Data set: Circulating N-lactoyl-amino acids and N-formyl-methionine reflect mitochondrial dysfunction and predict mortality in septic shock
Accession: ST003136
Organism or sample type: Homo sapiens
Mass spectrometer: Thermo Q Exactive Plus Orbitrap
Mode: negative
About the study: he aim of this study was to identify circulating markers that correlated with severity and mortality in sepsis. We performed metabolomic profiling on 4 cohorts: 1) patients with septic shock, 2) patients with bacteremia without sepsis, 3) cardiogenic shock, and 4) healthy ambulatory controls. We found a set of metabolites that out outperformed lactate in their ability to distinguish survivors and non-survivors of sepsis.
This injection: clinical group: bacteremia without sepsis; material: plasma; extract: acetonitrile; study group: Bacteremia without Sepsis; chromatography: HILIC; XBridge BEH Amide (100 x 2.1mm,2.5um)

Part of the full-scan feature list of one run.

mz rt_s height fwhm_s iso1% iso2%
205.989 329 3.0e5 5 - -
746.853 329 3.0e5 6 - -
108.013 329 2.9e5 5 - -
143.970 329 2.8e5 12 - -
552.896 329 2.5e5 8 - -
492.855 329 2.5e5 13 - -
436.906 329 2.2e5 7 - -
842.829 329 2.1e5 5 - -
882.765 329 2.0e5 7 - -
606.864 329 2.0e5 6 - -
884.763 329 1.8e5 5 - -
240.952 329 1.6e5 10 - -
412.908 329 1.5e5 7 - -
171.006 329 1.3e5 12 - -
531.883 329 1.3e5 7 - -
134.944 329 1.2e5 13 - -
650.875 329 1.1e5 5 - -
644.800 329 1.1e5 8 - -
844.828 329 1.1e5 8 - -
510.885 329 1.1e5 7 - -
356.923 329 1.0e5 10 - -
435.905 329 7.2e4 8 - -
855.737 329 6.1e4 5 - -
228.028 330 6.2e5 7 - -
237.953 330 2.5e5 12 - -
187.109 330 2.0e5 7 - -
776.890 330 1.7e5 3 - -
293.919 330 1.6e5 6 - -
742.778 330 9.7e4 12 - -
253.093 330 9.1e4 6 - -
690.810 330 8.7e4 12 - -
156.999 331 8.3e5 13 - -
157.058 331 8.1e5 8 - -
582.934 331 4.0e5 6 - -
577.925 331 4.0e5 6 - -
678.912 331 4.0e5 6 - -
156.969 331 3.4e5 14 - -
481.947 331 2.9e5 6 - -
538.924 331 2.7e5 5 - -
484.938 331 2.2e5 6 - -
344.969 331 2.2e5 5 - -
675.902 331 2.1e5 6 - -
260.065 331 1.7e5 5 - -
172.001 331 1.7e5 12 - -
369.007 331 1.2e5 6 - -
680.912 331 1.2e5 5 - -
816.824 331 1.2e5 5 - -
122.960 331 1.0e5 12 - -
257.055 331 9.6e4 8 - -
113.001 331 6.1e4 13 - -
242.985 331 5.0e4 20 - -
342.971 333 8.5e5 6 - -
316.031 333 7.9e5 5 - -
319.041 333 7.6e5 5 - -
514.995 333 6.5e5 6 - -
511.985 333 6.2e5 5 - -
156.923 333 5.8e5 6 - -
440.948 333 5.7e5 6 - -
191.007 333 4.9e5 7 - -
170.043 333 4.8e5 7 - -
175.012 333 4.6e5 6 - -
147.017 333 4.5e5 6 - -
170.033 333 4.2e5 6 - -
612.972 333 4.1e5 5 - -
205.090 333 3.9e5 5 - -
339.961 333 3.6e5 5 - -
92.048 333 3.5e5 7 - -
169.002 333 3.4e5 6 - -
157.003 333 3.3e5 14 - -
609.962 333 3.2e5 5 - -
326.940 333 3.1e5 7 - -
244.994 333 2.7e5 5 - -
187.997 333 2.6e5 6 - -
410.998 333 2.6e5 5 - -
437.938 333 2.6e5 6 - -
419.016 333 2.5e5 5 - -
89.038 333 2.3e5 5 - -
416.005 333 2.1e5 5 - -
144.007 333 2.0e5 8 - -
158.982 333 1.9e5 12 - -
424.917 333 1.9e5 7 - -
285.993 333 1.8e5 5 - -
513.984 333 1.8e5 5 - -
442.946 333 1.8e5 6 - -
522.894 333 1.6e5 6 - -
620.870 333 1.5e5 6 - -
119.045 333 1.5e5 6 - -
241.984 333 1.4e5 5 - -
323.930 333 1.3e5 7 - -
535.914 333 1.3e5 5 - -
288.984 333 1.3e5 5 - -
328.938 333 1.3e5 5 - -
265.043 333 9.8e4 9 - -
579.903 333 7.2e4 6 - -
481.929 333 7.1e4 5 - -
141.955 333 6.8e4 15 - -
113.036 333 6.5e4 15 - -
554.874 333 4.5e4 7 - -
260.076 334 7.6e5 5 - -
277.134 334 6.4e5 7 - -
268.104 334 4.3e5 8 14 -
256.947 334 3.5e5 14 - -
219.038 334 2.9e5 6 - -
274.124 334 2.6e5 7 - -
211.075 334 2.5e5 7 - -
213.039 334 2.4e5 5 - -
156.971 334 2.3e5 8 - -
222.048 334 2.1e5 6 - -
229.085 334 1.7e5 6 - -
157.044 334 8.7e4 5 - -
208.065 334 8.6e4 5 - -
266.055 334 8.3e4 5 - -
270.130 334 6.0e4 6 - -
157.012 335 4.1e5 12 - -
168.078 335 2.1e5 9 - -
221.030 335 2.0e5 7 - -
248.000 335 1.7e5 4 - -
156.961 335 1.6e5 15 - -
267.090 335 1.1e5 10 - -
95.014 335 8.8e4 6 - -
179.038 336 6.6e5 14 - -
201.124 336 4.6e5 5 - -
252.893 336 4.5e5 8 - -
116.960 336 2.5e5 15 - -
350.869 336 2.1e5 9 - -
265.075 336 1.2e5 16 - -
394.859 336 1.1e5 18 - -
129.019 337 8.1e5 5 - -
85.005 337 5.2e5 19 - -
105.019 337 4.2e5 4 - -
248.065 337 2.2e5 6 - -
196.926 337 1.9e5 18 - -
296.882 337 1.3e5 10 - -
448.847 337 1.2e5 18 - -
254.891 337 1.1e5 13 - -
97.965 337 9.5e4 18 - -
492.837 337 8.0e4 7 - -
234.976 337 7.0e4 8 - -
134.047 337 5.8e4 6 - -
183.060 337 4.2e4 5 - -
98.949 337 3.6e4 5 - -
150.023 338 5.2e5 7 - -
136.033 338 1.8e5 6 - -
95.986 338 1.7e5 7 - -
286.060 338 1.2e5 5 - -
283.264 338 6.8e4 12 - -
132.020 338 5.8e4 7 - -
148.033 338 4.7e4 5 - -
199.001 340 6.4e5 5 - -
156.007 340 6.2e5 5 - -
117.019 340 5.9e5 5 - -
218.007 340 5.6e5 5 - -
327.153 340 5.3e5 5 - -
174.017 340 5.1e5 5 - -
116.960 340 5.0e5 5 - -
212.160 340 4.1e5 5 - -
236.861 340 4.1e5 5 - -
203.104 340 4.0e5 5 - -
318.096 340 3.9e5 5 - -
160.949 340 3.4e5 7 - -
91.030 340 2.4e5 7 - -
129.092 340 3.7e4 5 - -
72.009 341 8.3e5 5 - -
103.004 341 1.6e5 5 - -
159.030 341 3.4e4 6 - -
221.067 342 1.5e5 5 - -
364.060 343 6.4e5 5 - -
524.996 343 4.9e5 9 - -
426.961 343 4.0e5 3 - -
590.968 344 6.7e5 10 - -
664.984 344 5.4e5 3 - -
255.056 344 5.2e5 5 - -
508.964 344 4.6e5 8 - -
754.973 344 3.7e5 8 - -
813.015 344 3.6e5 11 - -
171.028 344 3.4e5 36 - -
569.006 344 2.9e5 8 - -
730.049 345 6.7e5 6 - -
360.027 345 4.5e5 5 - -
198.027 345 2.9e5 6 - -
118.970 345 2.5e5 14 - -
836.976 345 2.3e5 7 - -
116.972 347 7.1e5 36 - -
127.997 347 6.4e5 33 - -
141.934 347 5.0e5 9 - -
862.003 347 5.0e5 11 - -
140.108 347 4.4e5 8 - -
732.056 347 4.3e5 6 - -
97.027 347 3.1e5 10 - -
278.024 347 2.5e5 5 - -
962.050 347 2.2e5 20 - -
362.982 347 2.2e5 23 - -
73.002 347 1.6e5 13 - -
305.000 348 5.9e5 34 - -
739.502 348 4.6e5 11 - -
223.005 348 4.5e5 7 - -
850.023 348 4.3e5 15 - -
386.993 348 3.5e5 13 - -
70.339 348 2.6e5 16 - -
718.047 348 1.8e5 9 - -
